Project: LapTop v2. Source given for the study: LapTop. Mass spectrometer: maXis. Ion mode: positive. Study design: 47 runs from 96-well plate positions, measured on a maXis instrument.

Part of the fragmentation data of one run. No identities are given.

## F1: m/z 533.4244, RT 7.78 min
strong (>30%): 531.372 530.663 530.413 530.397 507.979 499.823 482.875 482.670 474.344 463.412 350.280 335.198 334.172 329.250 293.154 280.189 277.146 251.125 249.102 243.143 227.124 223.130 207.111 202.060 195.100 177.087 93.069 57.935

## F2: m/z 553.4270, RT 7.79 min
strong (>30%): 551.392
medium (5-30%): 551.328

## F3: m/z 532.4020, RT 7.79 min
strong (>30%): 530.441 529.419 529.367 528.046 491.364 439.137 411.044 375.016 361.856 356.925 351.782 313.273 277.142 271.150 267.153 257.106 252.130 251.122 229.159 222.112 209.122 191.065 177.095 144.084 63.989

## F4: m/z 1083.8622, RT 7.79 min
strong (>30%): 1081.739 1081.662 1045.292 1029.236 735.501 660.531 617.441 589.400 575.395 541.209 533.328 521.374 519.370 517.375 433.248 367.215 365.186 355.270 339.197 333.171 309.193 277.159 274.734 260.981 227.951 226.947 211.155 163.083

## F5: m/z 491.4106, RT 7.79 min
strong (>30%): 235.131
medium (5-30%): 489.439 489.362 475.454 443.389 429.343 287.135 281.196 265.135 253.135 236.133 236.091 233.076 232.888 218.923 217.120 203.144 203.104 201.874 193.179 185.895 185.169 181.049 145.014 127.094 109.064
weak (<5%): 177.063 135.078

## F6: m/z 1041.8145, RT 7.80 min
strong (>30%): 1039.761 1039.705 1039.612 1038.676 1038.558 1037.681 1026.705 809.981 735.588 711.470 683.839 660.449 621.348 578.421 547.250 478.498 449.256 447.330 409.195 322.163 321.171 301.172 287.139 233.067 226.951 158.969 121.105 101.027

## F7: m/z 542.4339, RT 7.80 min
strong (>30%): 540.397 540.353 539.846 539.391 511.351 510.849 510.348 501.344 487.339 475.352 474.353 427.304 392.936 387.275 371.234 349.283 317.174 255.152 243.841 209.127 201.089 185.134 177.100 174.159 173.153 169.887 149.131 119.082

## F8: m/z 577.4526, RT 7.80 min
strong (>30%): 575.398 321.162
medium (5-30%): 560.401 527.562 493.354 469.347 446.279 406.308 381.098 379.280 367.175 365.132 331.209 319.187 319.154 318.238 318.178 317.168 301.145 282.277 267.165 265.138 261.065 249.114 237.070 235.243 160.123 133.102

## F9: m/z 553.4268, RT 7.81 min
strong (>30%): 551.389 550.397
medium (5-30%): 551.722 551.047 544.777 525.654 510.334 502.285 489.343 483.381 415.275 413.259 410.995 392.282 313.224 280.992 213.113 201.083 173.101 123.080 121.105

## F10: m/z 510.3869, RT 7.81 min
strong (>30%): 508.374 507.355 468.350 467.346
medium (5-30%): 507.415 507.299 494.408 485.362 480.802 467.423 452.340 451.186 449.283 443.354 441.334 441.265 322.034 317.954 266.994 255.088 252.977 209.117 207.100 196.223 171.097 137.133 123.045 87.988

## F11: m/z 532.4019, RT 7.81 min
strong (>30%): 530.841 530.376 529.347 521.146 515.947 515.437 495.299 490.381 489.324 485.336 468.361 457.983 451.702 433.343 429.300 380.315 375.668 305.173 277.142 275.161 261.187 257.827 257.204 249.108 226.954 204.942 165.098

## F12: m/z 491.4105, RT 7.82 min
strong (>30%): 233.116
medium (5-30%): 489.348 488.830 236.133 235.129 234.120 103.987
weak (<5%): 488.328 280.196 228.944 215.109 209.137 192.070 191.101 189.091 177.177 159.143 156.983 152.813 150.070 149.104 134.100 132.085 117.073 107.084 104.971 101.061 73.953

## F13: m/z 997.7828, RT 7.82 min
strong (>30%): 995.701 995.615 994.687 993.617 992.660 929.546 633.441 613.418 551.373 547.389 534.381 533.387 531.360 505.213 489.351 429.275 233.120 233.082
medium (5-30%): 995.567 759.543 747.457 745.439 557.494 535.408 529.390 405.174 235.096 226.946

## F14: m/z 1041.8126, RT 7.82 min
strong (>30%): 1039.733 1039.707 1039.687 1037.721 663.406 651.464 645.420 607.497 601.361 579.421 577.474 577.411 575.412 574.432 573.423 572.382 503.316 489.357 489.329 413.254 362.926 341.163 318.179 317.169 233.119 231.136 226.953 106.868

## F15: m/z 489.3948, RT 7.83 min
strong (>30%): 233.116
medium (5-30%): 234.117
weak (<5%): 487.355 473.336 431.271 408.234 379.257 308.152 251.133 246.092 239.994 236.127 235.131 234.774 218.103 215.144 175.197 139.073 133.102 119.087 101.061 75.091 50.994

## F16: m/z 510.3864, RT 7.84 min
strong (>30%): 467.348
medium (5-30%): 508.397 507.403 507.355 481.247 478.381 470.993 468.352 443.320 442.314 437.259 436.316 429.309 378.301 336.273 335.257 302.212 231.095 227.182 226.966 207.129 185.128 175.114 174.102 173.095 140.055 113.060 95.052

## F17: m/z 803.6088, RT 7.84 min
strong (>30%): 801.548 413.267
medium (5-30%): 801.005 800.543 761.529 743.499 647.466 545.353 533.390 489.349 476.278 414.270 410.693 407.893 394.234 393.216 365.137 363.265 361.247 302.063 301.140 299.167 233.114 198.999 181.116 139.017 137.040 91.075

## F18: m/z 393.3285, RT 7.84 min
strong (>30%): 150.029 149.023
medium (5-30%): 391.282 391.207 374.201 373.213 340.153 328.201 293.192 275.126 235.020 209.125 208.103 197.141 186.888 167.033 157.030 154.998 151.026 149.048 147.100 141.088 132.124 121.052 121.029 103.056 95.085 79.055

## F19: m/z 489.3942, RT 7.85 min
strong (>30%): 233.116
medium (5-30%): 487.334 486.361 486.336 429.212 331.180 303.118 289.140 261.116 235.131 234.155 234.122 207.933 206.799 166.021 155.065 97.067
weak (<5%): 445.354 430.251 413.182 236.149 147.112 119.086

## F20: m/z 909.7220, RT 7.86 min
strong (>30%): 907.628 906.657 905.641 875.556 843.631 793.558 704.527 650.423 641.345 629.409 615.421 519.258 517.406 490.361 477.350 419.231 418.238 414.218 404.338 387.259 355.169 291.155 259.083 233.114 226.953 219.149 195.105 165.103

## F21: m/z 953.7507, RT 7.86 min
strong (>30%): 491.368 489.352 233.114
medium (5-30%): 951.625 950.680 949.687 949.603 883.483 881.769 577.411 571.297 533.377 505.350 497.353 493.339 490.362 479.370 478.361 477.358 435.381 409.251 384.235 329.138 301.189 252.168 234.118 125.064 60.082

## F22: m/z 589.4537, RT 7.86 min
strong (>30%): 333.166
medium (5-30%): 587.525 587.425 536.869 434.336 392.919 381.338 378.292 378.246 377.357 377.283 346.228 341.960 334.172 315.161 307.175 306.176 303.161 291.203 278.152 261.149 259.246 205.147 193.088 191.142 159.120 155.092 121.069

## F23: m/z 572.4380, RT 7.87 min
strong (>30%): 512.369 461.274 460.267 400.248 317.172 288.118 249.128 248.132 202.121 175.109
medium (5-30%): 569.409 569.380 431.300 401.281 382.123 373.085 348.131 275.161 239.230 210.087 206.125 176.111 172.092 157.112 147.117 133.063 127.076 125.087

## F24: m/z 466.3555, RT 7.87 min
strong (>30%): 464.285 463.357 463.261 438.361 437.654 428.377 402.270 401.288 401.259 362.279 358.858 278.149 238.029 232.220 226.951 213.153 208.008 195.140 177.123 163.212 159.118 153.129 149.823 149.145 142.010 139.077 136.013 135.122

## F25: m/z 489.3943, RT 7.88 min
strong (>30%): 233.114
medium (5-30%): 487.368 314.203 235.127 234.120 135.080
weak (<5%): 486.378 474.404 473.372 469.329 461.564 378.300 363.192 348.696 319.185 310.810 304.046 279.161 249.156 236.164 233.164 178.229 177.198 177.161 149.055 119.086 109.067 67.959

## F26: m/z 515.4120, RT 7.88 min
strong (>30%): 234.118 233.115
medium (5-30%): 513.408 513.280 496.436 478.271 470.329 445.325 273.157 262.147 261.143 251.149 235.130 217.114 187.925 187.152 159.113 149.126 145.105 137.879 105.070 104.893 99.080 47.983
weak (<5%): 313.276 280.305 262.184 231.875

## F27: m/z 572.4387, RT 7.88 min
strong (>30%): 570.388 569.416 513.388 512.368 507.402 460.276 439.349 436.265 401.254 400.241 369.269 348.145 332.179 317.169 315.168 293.171 289.137 289.101 249.129 248.130 230.114 202.119 193.030 175.110 166.860 147.116 133.102 133.065

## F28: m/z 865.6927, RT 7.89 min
strong (>30%): 863.568 862.592 861.593 850.130 848.044 818.557 804.519 746.548 700.647 653.450 613.399 607.324 579.353 570.351 567.311 551.341 519.421 477.350 461.296 391.211 319.875 307.156 226.952 209.220 201.153 149.104 138.036 123.122

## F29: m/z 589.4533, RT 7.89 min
strong (>30%): 587.483 587.417 587.384 585.068 500.383 447.342 434.339 335.177 334.170 333.166 331.150 307.191 243.129 241.088 235.126 233.112
medium (5-30%): 519.367 265.825 265.098 260.172 255.138 245.159 222.112 183.056 171.094 170.092 149.055 52.039

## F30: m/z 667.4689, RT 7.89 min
strong (>30%): 665.491 664.458 600.430 599.428
medium (5-30%): 667.476 665.127 647.475 622.412 621.410 603.466 601.462 601.430 591.419 521.372 464.263 416.276 415.207 409.247 353.226 352.210 345.203 317.175 268.005 259.143 209.099 189.176 177.097 157.883
